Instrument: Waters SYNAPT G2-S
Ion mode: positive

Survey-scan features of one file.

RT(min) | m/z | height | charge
7.84 | 271.062 | 7.0e2 | -
7.84 | 299.110 | 6.9e2 | -
7.84 | 376.196 | 5.9e2 | -
7.84 | 315.154 | 4.6e2 | -
7.84 | 339.157 | 4.5e2 | -
7.84 | 347.072 | 4.3e2 | -
7.86 | 192.102 | 1.4e3 | 1
7.86 | 237.134 | 1.0e3 | -
7.86 | 179.070 | 8.9e2 | -
7.86 | 258.097 | 8.1e2 | -
7.86 | 343.064 | 5.6e2 | -
7.86 | 173.092 | 3.8e2 | -
7.88 | 317.170 | 1.6e3 | -
7.88 | 361.365 | 1.2e3 | 1
7.88 | 129.066 | 1.2e3 | -
7.88 | 402.232 | 6.0e2 | -
7.88 | 258.144 | 4.9e2 | -
7.88 | 281.112 | 4.8e2 | -
7.88 | 199.071 | 3.9e2 | -
7.88 | 125.090 | 3.7e2 | -
7.90 | 387.222 | 1.2e3 | -
7.90 | 140.034 | 1.1e3 | -
7.90 | 377.165 | 8.6e2 | -
7.90 | 213.086 | 8.4e2 | -
7.90 | 111.055 | 7.8e2 | -
7.90 | 411.223 | 7.2e2 | -
7.90 | 122.024 | 7.1e2 | -
7.90 | 323.159 | 6.0e2 | -
7.90 | 342.201 | 5.3e2 | -
7.90 | 275.134 | 5.1e2 | -
7.90 | 455.112 | 4.6e2 | -
7.90 | 332.169 | 4.5e2 | -
7.90 | 325.140 | 3.8e2 | -
7.91 | 355.073 | 1.6e3 | -
7.91 | 240.086 | 1.1e3 | 1
7.91 | 388.219 | 8.2e2 | 1
7.91 | 302.134 | 7.5e2 | -
7.91 | 439.140 | 5.4e2 | -
7.91 | 180.102 | 4.4e2 | -
7.93 | 210.087 | 1.2e3 | -
